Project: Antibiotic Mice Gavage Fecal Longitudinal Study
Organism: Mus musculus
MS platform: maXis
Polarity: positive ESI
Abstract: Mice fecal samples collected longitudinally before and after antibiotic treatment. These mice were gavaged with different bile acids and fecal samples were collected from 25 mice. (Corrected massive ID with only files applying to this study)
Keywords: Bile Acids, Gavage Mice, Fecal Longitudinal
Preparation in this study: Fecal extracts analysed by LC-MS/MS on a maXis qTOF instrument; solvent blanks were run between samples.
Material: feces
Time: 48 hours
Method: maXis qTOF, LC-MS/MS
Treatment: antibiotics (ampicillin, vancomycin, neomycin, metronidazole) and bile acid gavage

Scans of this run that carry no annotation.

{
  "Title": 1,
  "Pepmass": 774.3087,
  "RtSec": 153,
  "Mz": [126.0561, 127.0414, 138.0537, 145.0489, 163.0611, 168.0653, 173.0913, 174.0952, 186.0744, 204.0851, 205.0873, 274.1430, 325.1135, 366.1383, 431.2133, 501.2649, 532.2627, 704.3444, 705.3395, 726.3278, 735.3417],
  "I": [11, 6, 5, 11, 23, 17, 43, 5, 15, 100, 4, 14, 6, 16, 9, 12, 16, 25, 6, 5, 5]
}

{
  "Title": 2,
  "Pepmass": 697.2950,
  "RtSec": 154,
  "Mz": [109.0299, 126.0525, 127.0365, 138.0492, 145.0518, 160.0416, 163.0609, 168.0660, 173.0957, 186.0736, 204.0867, 205.0869, 270.0809, 274.1358, 298.0810, 310.1724, 316.0828, 324.1371, 329.1863, 335.0941, 336.1560, 352.1039, 366.1454, 370.1312, 407.1661, 431.2124, 501.2508, 532.2588],
  "I": [7, 9, 6, 20, 12, 6, 12, 16, 14, 11, 100, 8, 14, 10, 8, 6, 10, 14, 7, 6, 6, 9, 12, 9, 6, 15, 7, 20]
}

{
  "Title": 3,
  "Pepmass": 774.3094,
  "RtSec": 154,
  "Mz": [134.0549, 138.0532, 145.0466, 163.0600, 168.0652, 173.0911, 186.0776, 197.0938, 204.0848, 205.0909, 213.1247, 228.1337, 274.1383, 284.1031, 324.1371, 329.1820, 352.0914, 366.1390, 408.1605, 431.2066, 501.2737, 528.1857, 532.2540, 641.2106, 690.2413, 704.3497, 705.3466, 735.3431],
  "I": [6, 24, 13, 54, 16, 61, 22, 5, 100, 7, 6, 8, 16, 5, 9, 5, 7, 26, 5, 10, 17, 12, 14, 6, 6, 32, 10, 8]
}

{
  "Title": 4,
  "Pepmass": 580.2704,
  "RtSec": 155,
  "Mz": [84.0391, 110.0753, 129.0646, 136.0751, 163.0477, 181.1023, 191.0761, 198.1076, 209.0910, 213.1222, 214.1302, 218.1372, 222.0913, 225.0832, 233.1228, 237.1215, 240.0904, 257.1263, 263.1246, 270.1079, 305.0752, 324.1346, 336.1136, 348.0215, 368.1304, 403.1574, 480.1982, 548.2198],
  "I": [6, 6, 8, 8, 6, 11, 7, 5, 12, 100, 21, 5, 9, 6, 7, 7, 14, 6, 7, 6, 6, 5, 7, 5, 6, 8, 5, 5]
}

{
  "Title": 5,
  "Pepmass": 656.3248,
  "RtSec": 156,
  "Mz": [85.0290, 87.1038, 106.0631, 127.0854, 145.0424, 187.1448, 188.0705, 188.1445, 197.1333, 213.1286, 215.0302, 215.1368, 216.1439, 229.1544, 231.1620, 232.1731, 239.1374, 240.1006, 241.1333, 257.1196, 332.2260, 333.2277, 339.1907, 474.2331],
  "I": [6, 5, 4, 4, 4, 100, 4, 16, 5, 6, 4, 62, 8, 9, 5, 5, 5, 4, 4, 6, 7, 6, 6, 5]
}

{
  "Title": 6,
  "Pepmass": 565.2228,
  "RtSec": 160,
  "Mz": [124.0470, 130.0882, 134.0963, 135.1018, 136.0735, 139.0574, 178.0874, 185.0669, 195.0682, 195.1107, 196.1151, 197.1230, 198.1254, 223.1086, 230.1076, 242.1193, 257.1867, 265.1212, 300.1225, 315.1271, 331.1225, 345.1322, 349.1398, 367.1454, 385.1560, 417.1434, 475.1885, 563.2766],
  "I": [4, 4, 100, 8, 6, 4, 6, 5, 6, 11, 6, 24, 6, 10, 5, 8, 4, 8, 5, 9, 4, 5, 7, 12, 8, 11, 5, 6]
}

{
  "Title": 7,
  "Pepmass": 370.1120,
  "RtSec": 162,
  "Mz": [106.0676, 114.0391, 130.0530, 134.0611, 144.0424, 160.0367, 161.0460, 162.0548, 163.0592, 175.0845, 190.0497, 197.0917, 204.0655, 216.0833, 222.0458],
  "I": [15, 8, 6, 9, 7, 5, 6, 100, 12, 5, 5, 7, 10, 4, 4]
}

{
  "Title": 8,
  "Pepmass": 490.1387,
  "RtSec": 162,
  "Mz": [105.0711, 115.0539, 116.0726, 133.0638, 134.0254, 136.0750, 147.0786, 159.0768, 160.0460, 161.0584, 162.0615, 163.0678, 164.0418, 182.0925, 183.1087, 184.0974, 191.0928, 193.0859, 196.0541, 201.0847, 213.1145, 230.1270, 243.1332, 253.0626, 267.1569, 287.1178, 314.1012, 486.2566],
  "I": [5, 5, 5, 24, 5, 6, 5, 6, 6, 100, 13, 7, 5, 7, 11, 5, 5, 31, 8, 5, 7, 6, 5, 5, 5, 5, 7, 5]
}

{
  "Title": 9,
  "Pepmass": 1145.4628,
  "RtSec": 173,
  "Mz": [177.0294, 204.0855, 233.1487, 265.1215, 348.1501, 366.1340, 413.1409, 460.1360, 461.2364, 479.2520, 491.1892, 492.1993, 497.1990, 497.2614, 498.2674, 499.2192, 499.2597, 642.2813, 659.3083, 660.3122, 821.3604, 822.3563, 881.7117, 983.3958, 983.4290, 984.4279, 1145.4797],
  "I": [4, 9, 18, 4, 6, 12, 6, 5, 18, 5, 4, 6, 5, 100, 28, 6, 7, 4, 22, 8, 16, 12, 4, 9, 9, 7, 12]
}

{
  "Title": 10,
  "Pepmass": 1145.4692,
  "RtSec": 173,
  "Mz": [138.0524, 177.0511, 178.0570, 204.0841, 208.0515, 233.1477, 265.0888, 266.0979, 272.1139, 298.1670, 301.1156, 309.1084, 310.1060, 318.1623, 366.1387, 461.2294, 480.0806, 497.2600, 498.2621, 499.2744, 606.2961, 659.3066, 660.3303, 821.3652, 822.3699, 823.3840, 983.4387, 1145.4723],
  "I": [9, 6, 8, 11, 7, 19, 8, 7, 6, 6, 6, 6, 7, 6, 13, 8, 6, 100, 18, 8, 9, 29, 8, 13, 14, 7, 9, 11]
}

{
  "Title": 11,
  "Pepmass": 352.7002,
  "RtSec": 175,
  "Mz": [86.0952, 100.0429, 113.0692, 136.0622, 137.0574, 143.0475, 146.0596, 147.1122, 148.0601, 158.0940, 159.1138, 162.0550, 174.0575, 175.1172, 185.0963, 188.0667, 202.1069, 208.0988, 218.1216, 220.1188, 221.1171, 243.1807, 258.1073, 259.1439, 264.1680, 276.1639, 277.1656, 300.1359],
  "I": [11, 5, 7, 75, 11, 5, 20, 7, 6, 5, 35, 7, 7, 12, 7, 6, 19, 5, 5, 100, 18, 5, 5, 6, 8, 11, 5, 5]
}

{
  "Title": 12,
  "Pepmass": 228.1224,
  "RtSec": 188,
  "Mz": [115.0548, 142.0663, 143.0702, 168.0697, 182.0840, 183.0902, 184.0920],
  "I": [11, 11, 4, 9, 11, 100, 14]
}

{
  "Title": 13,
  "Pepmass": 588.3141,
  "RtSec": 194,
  "Mz": [126.0544, 127.0853, 156.0771, 166.0621, 167.0675, 174.0524, 176.0729, 177.0550, 183.1532, 195.0808, 195.1145, 196.1242, 203.0712, 213.1211, 214.1224, 232.1030, 235.0916, 254.0964, 261.1330, 268.0824, 277.1396, 279.1465, 280.1430, 310.1760, 311.1772, 312.1809, 376.1954, 377.1959],
  "I": [14, 9, 9, 82, 16, 9, 8, 12, 11, 10, 15, 11, 8, 100, 28, 9, 9, 9, 20, 21, 9, 31, 10, 95, 13, 9, 21, 10]
}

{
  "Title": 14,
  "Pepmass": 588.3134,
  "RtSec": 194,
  "Mz": [86.0962, 110.0702, 115.0360, 116.0727, 126.0525, 166.0622, 173.0959, 192.0745, 197.1309, 209.0855, 209.1160, 213.1217, 213.1600, 214.1213, 215.1380, 216.1395, 233.1022, 244.1026, 245.1328, 249.1299, 268.0700, 270.0730, 279.1433, 280.1482, 310.1738, 311.1755, 314.1207, 558.0110],
  "I": [15, 13, 12, 21, 20, 36, 8, 9, 9, 9, 10, 100, 10, 14, 12, 8, 9, 9, 15, 15, 10, 8, 25, 9, 93, 26, 10, 13]
}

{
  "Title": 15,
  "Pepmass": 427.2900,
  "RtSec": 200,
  "Mz": [104.1067, 125.0014, 162.0567, 184.0729, 185.0732, 211.1064, 215.1387, 216.1397, 245.1367],
  "I": [16, 9, 5, 100, 4, 4, 16, 6, 7]
}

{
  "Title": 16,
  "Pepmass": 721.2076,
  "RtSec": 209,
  "Mz": [97.0201, 109.0278, 116.0740, 162.0538, 163.0560, 172.0367, 174.0506, 178.0531, 181.0484, 182.0885, 187.1359, 190.0491, 191.0540, 207.0604, 208.0598, 213.1223, 218.1149, 220.0912, 268.0810, 270.0789, 308.1894, 334.0892, 335.0819, 344.1697, 352.0952, 462.1943, 493.2775, 559.1649],
  "I": [5, 6, 7, 58, 5, 8, 10, 7, 8, 5, 6, 100, 19, 7, 31, 5, 5, 5, 8, 5, 6, 18, 5, 6, 21, 7, 19, 10]
}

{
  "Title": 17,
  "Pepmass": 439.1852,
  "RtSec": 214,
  "Mz": [124.9986, 136.0793, 147.0481, 152.1093, 177.0546, 184.0756, 186.0579, 193.1126, 198.0982, 201.0551, 202.0594, 204.1047, 220.1408, 248.1390, 249.0893, 256.0610, 257.0620, 263.0729, 265.0878, 266.0926, 291.0624, 296.1033, 308.0621, 309.1116, 323.0905, 324.0908, 394.1592, 422.1732],
  "I": [11, 8, 8, 9, 17, 50, 7, 8, 9, 79, 7, 8, 7, 8, 7, 38, 9, 9, 14, 15, 41, 19, 10, 8, 100, 19, 8, 18]
}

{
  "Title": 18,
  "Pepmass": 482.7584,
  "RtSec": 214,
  "Mz": [86.0929, 107.0449, 120.0814, 136.0751, 143.1138, 149.0578, 159.1101, 175.1031, 175.1223, 177.0537, 184.0690, 187.1441, 188.1455, 209.0783, 215.1367, 220.0938, 226.1198, 255.1470, 286.0922, 293.2062, 300.1160, 328.2229, 425.2102],
  "I": [5, 5, 7, 5, 6, 4, 6, 4, 6, 7, 4, 100, 8, 17, 55, 10, 4, 4, 5, 5, 6, 6, 16]
}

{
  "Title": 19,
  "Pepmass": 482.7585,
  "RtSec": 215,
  "Mz": [120.0794, 143.1276, 145.0280, 163.0376, 167.1082, 175.1181, 177.0537, 187.1441, 188.1489, 209.0776, 215.1386, 220.0979, 221.1010, 223.1128, 226.1183, 237.1212, 239.1422, 248.1265, 258.1118, 290.1807, 291.1686, 308.1961, 309.2025, 322.2121, 328.2219, 373.1852, 425.2192, 444.2139],
  "I": [9, 9, 7, 13, 8, 10, 74, 100, 20, 15, 92, 54, 8, 12, 20, 7, 10, 7, 10, 11, 21, 66, 9, 44, 8, 10, 15, 7]
}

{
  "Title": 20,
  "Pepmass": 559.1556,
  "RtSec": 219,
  "Mz": [146.0600, 162.0550, 163.0588, 190.0498, 191.0503, 208.0579, 221.1299, 251.1419, 297.1482],
  "I": [8, 100, 13, 33, 4, 17, 6, 5, 5]
}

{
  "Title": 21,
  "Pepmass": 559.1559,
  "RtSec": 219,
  "Mz": [116.0707, 146.0580, 162.0550, 163.0575, 177.0558, 190.0506, 191.0516, 208.0609, 221.1246, 229.1523, 269.1493],
  "I": [4, 5, 100, 15, 8, 27, 7, 17, 4, 6, 6]
}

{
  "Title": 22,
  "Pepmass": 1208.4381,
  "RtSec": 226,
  "Mz": [128.0472, 163.0546, 168.0625, 208.0544, 263.1278, 297.1072, 302.1459, 307.1256, 355.1243, 362.1911, 438.1667, 438.2380, 439.2428, 440.2501, 477.2757, 517.2035, 535.2678, 555.2903, 621.2997, 639.3228, 677.2480, 771.1555, 771.2178, 853.4815],
  "I": [4, 5, 4, 6, 7, 5, 4, 5, 4, 7, 5, 100, 20, 6, 14, 5, 5, 5, 8, 9, 4, 5, 4, 4]
}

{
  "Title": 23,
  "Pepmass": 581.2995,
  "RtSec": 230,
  "Mz": [116.0722, 120.0836, 147.0788, 162.0545, 177.0561, 192.0658, 199.1780, 200.1020, 208.0540, 209.0800, 211.1453, 212.1309, 213.0866, 229.1568, 231.1075, 233.1545, 263.1395, 264.1022, 264.1413, 265.1488, 271.0590, 272.0672, 289.1685, 317.1706, 385.2129, 386.2141, 433.1182, 434.1357],
  "I": [14, 26, 12, 11, 10, 11, 10, 16, 10, 9, 9, 12, 8, 14, 10, 8, 23, 9, 12, 24, 100, 13, 12, 13, 14, 9, 19, 11]
}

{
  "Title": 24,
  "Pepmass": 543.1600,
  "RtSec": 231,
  "Mz": [109.0267, 116.0668, 120.0789, 127.0416, 145.0242, 146.0595, 147.0588, 162.0528, 165.1388, 167.1165, 173.0943, 174.0552, 175.0607, 177.0537, 178.0569, 181.0878, 183.1460, 190.0499, 191.0691, 192.0670, 193.0682, 204.0657, 213.1278, 235.1079, 249.1415, 300.1522, 321.2068, 394.2901],
  "I": [7, 6, 8, 6, 6, 100, 21, 21, 5, 5, 6, 49, 5, 6, 10, 5, 5, 5, 10, 24, 6, 5, 8, 5, 6, 6, 5, 5]
}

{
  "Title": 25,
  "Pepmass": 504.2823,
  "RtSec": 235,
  "Mz": [118.0663, 120.0796, 133.0705, 162.0525, 177.0542, 181.0342, 188.0743, 197.0779, 201.0955, 215.1394, 228.0483, 229.0548, 241.1901, 246.0867, 256.0405, 263.1364, 293.1707, 331.0750, 372.2750, 401.2529, 402.2460, 416.2679, 417.2545, 418.2713, 458.2082, 462.2675, 463.2751, 504.2756],
  "I": [7, 8, 8, 7, 10, 7, 7, 7, 8, 9, 100, 14, 8, 7, 39, 9, 7, 16, 10, 13, 10, 55, 8, 10, 7, 18, 7, 17]
}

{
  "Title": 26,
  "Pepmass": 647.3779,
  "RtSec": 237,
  "Mz": [130.0485, 147.0758, 165.0926, 174.0584, 177.0501, 181.0500, 207.0648, 213.1221, 213.1626, 217.1676, 229.1106, 229.1570, 237.0855, 245.1621, 246.1727, 247.1221, 252.1292, 261.1545, 263.1433, 273.1295, 273.1604, 274.1612, 299.1071, 327.0779, 342.2277, 374.2527, 386.2456, 388.1946],
  "I": [10, 17, 9, 7, 20, 8, 7, 15, 8, 16, 9, 26, 7, 50, 13, 10, 7, 14, 15, 8, 100, 16, 9, 7, 9, 8, 13, 9]
}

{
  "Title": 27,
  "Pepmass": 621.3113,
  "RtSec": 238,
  "Mz": [116.0717, 120.0800, 177.0541, 200.0935, 218.1010, 220.1202, 245.1115, 263.1376, 264.1424, 265.1506, 289.9394, 291.9378, 313.1720, 331.1857, 331.9534, 332.1850, 341.1666, 351.9614, 359.1824, 393.9695, 415.9762, 455.9828, 457.9752, 475.9913, 477.9878, 540.0046, 541.0110, 558.0126],
  "I": [19, 11, 9, 9, 41, 6, 11, 31, 9, 7, 8, 7, 20, 41, 9, 6, 12, 12, 14, 18, 12, 14, 6, 25, 27, 100, 13, 35]
}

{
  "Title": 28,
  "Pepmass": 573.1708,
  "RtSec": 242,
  "Mz": [127.0406, 145.0308, 147.0389, 149.0582, 154.0838, 155.0910, 162.0223, 162.0546, 163.0567, 175.0397, 177.0472, 178.0590, 190.0477, 191.0531, 193.0688, 207.0642, 208.0625, 210.0922, 219.0930, 222.0717, 223.0763, 232.0600, 269.1019, 280.2026, 299.0703, 318.1423, 335.2469, 570.3200],
  "I": [7, 7, 6, 8, 5, 6, 12, 100, 20, 33, 6, 6, 49, 16, 6, 61, 20, 5, 5, 8, 5, 7, 7, 5, 5, 5, 8, 5]
}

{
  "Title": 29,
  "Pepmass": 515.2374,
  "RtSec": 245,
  "Mz": [110.0698, 126.0192, 145.0282, 149.0605, 162.0557, 177.0542, 177.0930, 178.0561, 186.1101, 205.0905, 223.1322, 271.0609, 304.1510, 321.1765, 322.1757, 339.1907],
  "I": [4, 5, 19, 4, 22, 100, 5, 16, 6, 9, 8, 17, 6, 5, 5, 9]
}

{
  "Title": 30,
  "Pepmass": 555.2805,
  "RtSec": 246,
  "Mz": [81.0368, 112.0239, 119.0470, 124.0420, 136.0397, 137.0510, 146.0560, 151.0930, 161.0775, 162.0560, 175.1030, 179.0435, 185.0401, 197.0784, 211.1400, 215.1431, 251.0762, 265.1591, 267.1716, 295.1614, 304.1904, 311.1611, 338.2511, 460.2481, 465.2077, 471.2311, 511.2501, 526.1795],
  "I": [8, 7, 9, 7, 100, 13, 9, 6, 8, 8, 6, 6, 6, 9, 6, 8, 6, 15, 8, 6, 6, 6, 6, 7, 7, 6, 15, 6]
}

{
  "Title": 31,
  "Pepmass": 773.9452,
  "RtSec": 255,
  "Mz": [126.0213, 462.2669, 463.2650, 480.2765, 481.2812, 482.2831, 498.2843, 499.2906, 516.2966],
  "I": [12, 27, 10, 100, 28, 9, 23, 5, 9]
}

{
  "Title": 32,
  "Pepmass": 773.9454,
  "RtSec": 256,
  "Mz": [126.0216, 215.1330, 263.1393, 462.2638, 463.2785, 480.2771, 481.2820, 482.2798, 498.2889, 499.2864, 516.3024],
  "I": [6, 5, 4, 28, 7, 100, 22, 12, 26, 12, 7]
}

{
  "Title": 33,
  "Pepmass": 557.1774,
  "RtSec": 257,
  "Mz": [91.0575, 109.0264, 126.0187, 136.0383, 146.0591, 147.0616, 148.0059, 159.1126, 161.1312, 162.0562, 170.0565, 174.0290, 174.0534, 177.0548, 190.0491, 192.0656, 208.0655, 211.1402, 222.0748, 337.2543, 339.1418, 355.2585, 462.2733, 518.2292, 536.2278, 537.2356, 554.2415, 555.2523],
  "I": [6, 7, 6, 22, 100, 16, 9, 8, 8, 24, 6, 6, 25, 7, 18, 13, 6, 10, 18, 11, 6, 9, 15, 13, 8, 6, 21, 16]
}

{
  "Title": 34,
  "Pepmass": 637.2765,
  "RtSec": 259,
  "Mz": [87.0995, 117.0352, 121.0672, 123.0785, 145.0277, 146.0627, 162.0534, 175.0416, 177.0549, 178.0591, 199.1441, 200.0960, 207.0657, 233.1115, 242.1392, 246.1127, 261.1619, 266.1381, 269.1130, 299.1317, 325.1056, 331.1079, 331.1913, 337.2458, 426.2075, 462.1917, 462.2476, 634.3488],
  "I": [7, 9, 6, 6, 29, 6, 9, 11, 100, 20, 6, 7, 6, 6, 6, 10, 10, 10, 7, 8, 7, 6, 6, 19, 8, 8, 16, 6]
}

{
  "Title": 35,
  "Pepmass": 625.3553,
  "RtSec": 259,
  "Mz": [455.9883, 477.9956, 540.0062, 558.0167, 622.0286, 623.0333],
  "I": [4, 8, 17, 7, 100, 36]
}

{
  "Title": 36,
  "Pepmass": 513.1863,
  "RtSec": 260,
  "Mz": [126.0226, 145.0291, 149.0570, 159.1160, 177.0541, 178.0549, 199.1474, 208.0677, 209.1313, 227.1443, 227.1806, 241.1941, 319.2412, 337.2503, 462.2665],
  "I": [17, 22, 4, 4, 100, 6, 4, 11, 5, 6, 6, 5, 7, 13, 8]
}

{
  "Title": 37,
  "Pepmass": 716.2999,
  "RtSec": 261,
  "Mz": [116.0722, 119.0534, 143.0836, 167.0717, 167.1015, 168.0670, 173.1343, 177.0500, 185.0872, 195.1241, 207.0666, 215.1352, 229.1503, 229.1981, 248.1334, 262.1080, 294.2118, 353.1793, 395.2524, 413.2722, 462.2131, 520.2686, 536.2338, 554.2509, 555.2548, 583.3149, 714.3239, 716.2963],
  "I": [8, 5, 5, 9, 6, 5, 5, 10, 5, 6, 17, 7, 5, 5, 5, 5, 5, 5, 5, 7, 5, 6, 10, 19, 5, 5, 5, 100]
}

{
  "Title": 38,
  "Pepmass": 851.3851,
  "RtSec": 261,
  "Mz": [145.0280, 147.0409, 177.0539, 178.0617, 235.1444, 236.1458, 248.1279, 265.1530, 266.1549, 291.1305, 411.1906, 412.1951, 441.2021, 442.2065],
  "I": [4, 7, 100, 8, 27, 5, 4, 87, 17, 12, 56, 12, 72, 14]
}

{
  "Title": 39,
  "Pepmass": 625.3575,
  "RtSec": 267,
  "Mz": [455.9878, 477.9906, 540.0041, 541.0139, 558.0145, 622.0273, 623.0336],
  "I": [6, 9, 17, 5, 6, 100, 36]
}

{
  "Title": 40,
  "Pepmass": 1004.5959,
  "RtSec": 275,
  "Mz": [102.0928, 147.1123, 162.0492, 163.1506, 203.0943, 207.0654, 209.0794, 229.1504, 261.1623, 262.1543, 318.1015, 337.2405, 374.2432, 375.2516, 460.2834, 461.2991, 462.2634, 463.2719, 464.2619, 480.2739, 489.3078, 490.3119, 491.3127, 498.2867, 516.3091, 527.2477, 538.2786, 579.3263],
  "I": [7, 6, 6, 8, 6, 15, 7, 33, 12, 6, 7, 6, 57, 13, 8, 8, 18, 6, 6, 16, 100, 18, 9, 19, 9, 6, 11, 7]
}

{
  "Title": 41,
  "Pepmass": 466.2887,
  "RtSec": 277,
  "Mz": [86.0981, 98.9833, 120.0866, 135.1156, 136.0645, 137.0573, 147.1159, 156.0788, 157.1335, 159.1193, 163.0748, 175.1179, 177.0596, 177.0923, 191.1421, 193.1199, 203.0710, 215.1787, 217.1259, 244.1711, 245.1287, 247.1666, 257.1566, 275.1619, 420.2914, 449.3025, 464.2847, 466.2919],
  "I": [10, 14, 11, 10, 10, 13, 12, 10, 26, 10, 11, 14, 18, 41, 11, 14, 10, 13, 12, 22, 27, 11, 14, 18, 17, 12, 31, 100]
}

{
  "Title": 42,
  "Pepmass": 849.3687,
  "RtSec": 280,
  "Mz": [147.0433, 148.0486, 177.0542, 178.0569, 207.0632, 245.1884, 282.1804, 295.2199, 308.2156, 323.0909, 324.0921, 326.2303, 341.1150, 411.1944, 413.2785, 414.2859, 438.1658, 439.1864, 440.1873, 557.2264, 585.2181, 586.2245, 587.2328, 588.2390, 615.2274, 616.2328, 720.3787, 849.3634],
  "I": [27, 9, 93, 8, 7, 9, 9, 7, 8, 53, 14, 13, 9, 24, 31, 10, 8, 100, 31, 12, 43, 14, 13, 8, 34, 12, 11, 8]
}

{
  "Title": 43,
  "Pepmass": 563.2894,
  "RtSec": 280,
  "Mz": [110.0732, 116.0691, 120.0811, 131.0404, 133.0269, 135.0796, 145.0300, 149.1309, 172.1132, 177.0564, 181.0974, 181.1297, 192.1000, 201.1590, 209.1270, 219.0618, 225.1256, 225.1572, 226.1470, 229.1453, 234.1456, 253.1202, 253.1539, 263.1373, 273.1628, 311.1788, 420.1805, 466.1953],
  "I": [12, 13, 17, 7, 8, 8, 19, 10, 9, 100, 7, 18, 10, 6, 9, 10, 9, 73, 6, 11, 7, 7, 31, 20, 9, 15, 11, 7]
}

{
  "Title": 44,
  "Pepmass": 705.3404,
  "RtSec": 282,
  "Mz": [121.1061, 125.9729, 126.0232, 141.0600, 147.0432, 159.1171, 162.0575, 177.0498, 179.0731, 187.1414, 190.0504, 191.1187, 197.0836, 207.0642, 208.0581, 209.0676, 217.1357, 250.1226, 263.1400, 310.1747, 319.2418, 337.2515, 374.1686, 462.2621, 463.2566, 480.2453, 480.2808, 488.2404],
  "I": [6, 6, 10, 5, 5, 6, 35, 10, 5, 5, 38, 6, 16, 7, 100, 12, 5, 5, 11, 15, 5, 9, 5, 12, 10, 8, 11, 5]
}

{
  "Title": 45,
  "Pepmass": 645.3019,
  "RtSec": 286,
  "Mz": [116.0717, 145.0266, 147.0439, 177.0546, 181.0500, 191.0690, 199.1426, 204.1001, 225.0745, 233.1258, 234.1110, 240.1697, 248.1268, 263.1396, 305.1877, 322.2120, 356.2092, 395.2907, 413.3073, 450.2401, 451.2279, 468.2490, 469.2547, 480.2542, 481.2473, 498.2587, 499.2625, 571.3316],
  "I": [8, 16, 36, 100, 41, 30, 10, 18, 9, 14, 42, 10, 12, 11, 12, 20, 12, 11, 8, 13, 10, 37, 12, 16, 12, 74, 24, 11]
}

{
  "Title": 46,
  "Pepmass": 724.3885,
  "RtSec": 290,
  "Mz": [116.0717, 156.0786, 177.0560, 207.0700, 209.1195, 213.1283, 213.1659, 217.0853, 217.1176, 226.1356, 228.1340, 231.0606, 258.0515, 260.1055, 265.1615, 269.1315, 334.2044, 341.2144, 344.1975, 349.2086, 389.1486, 390.2070, 396.1514, 407.3866, 521.1730, 582.3506, 596.3290, 625.6381],
  "I": [6, 6, 11, 15, 6, 7, 8, 8, 100, 6, 6, 6, 6, 6, 8, 6, 7, 14, 8, 7, 6, 6, 7, 6, 6, 6, 6, 7]
}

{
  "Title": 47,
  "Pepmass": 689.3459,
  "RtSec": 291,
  "Mz": [115.0741, 116.0713, 125.9971, 126.0215, 146.0610, 147.0695, 174.0548, 175.0550, 177.0536, 184.0756, 192.0632, 193.0715, 199.0694, 205.1193, 208.0634, 211.1205, 223.1510, 290.1357, 337.2565, 349.1813, 355.2462, 355.2801, 364.0946, 398.1643, 462.2706, 480.2733, 481.2767, 545.7701],
  "I": [6, 7, 7, 25, 58, 8, 30, 7, 11, 13, 100, 7, 7, 6, 7, 6, 10, 7, 16, 8, 7, 8, 7, 7, 16, 31, 7, 6]
}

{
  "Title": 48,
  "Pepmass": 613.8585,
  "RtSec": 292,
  "Mz": [145.0253, 177.0547, 217.0770, 232.1396, 245.0777, 316.1102, 317.1166, 387.1901, 429.1919, 439.1865, 440.1853, 441.2008, 458.3051, 468.2535, 571.3924],
  "I": [8, 100, 6, 8, 19, 20, 5, 10, 7, 50, 14, 5, 5, 10, 4]
}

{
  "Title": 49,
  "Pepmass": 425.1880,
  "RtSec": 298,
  "Mz": [86.0909, 115.0897, 117.0327, 119.0447, 120.0819, 145.0278, 147.0431, 148.0566, 173.1017, 177.0166, 177.0533, 178.0566, 183.9974, 201.0595, 235.1401, 261.1215, 266.2163, 285.1810, 293.0814, 296.1359, 297.1292, 310.1574, 323.0926, 325.1078, 326.1209, 351.0848, 409.2720, 423.1648],
  "I": [5, 7, 7, 6, 8, 36, 69, 7, 6, 8, 100, 9, 6, 7, 5, 6, 5, 5, 5, 6, 5, 5, 7, 28, 5, 14, 7, 7]
}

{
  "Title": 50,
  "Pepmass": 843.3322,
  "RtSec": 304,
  "Mz": [145.0260, 147.0430, 162.0555, 177.0547, 178.0568, 213.0514, 215.1380, 247.1240, 263.1378, 335.0901, 341.1365, 353.1052, 354.1053, 367.1167, 368.1228, 386.1337, 439.1813],
  "I": [10, 5, 5, 100, 18, 10, 4, 5, 5, 9, 5, 18, 4, 19, 7, 5, 5]
}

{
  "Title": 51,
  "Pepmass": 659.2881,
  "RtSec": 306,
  "Mz": [116.0722, 145.0292, 165.0930, 177.0553, 178.0598, 179.1031, 207.0599, 213.1207, 265.1544, 292.1347, 341.1216, 439.1895, 484.3243, 657.3347],
  "I": [6, 10, 20, 100, 5, 4, 14, 5, 11, 4, 6, 7, 4, 5]
}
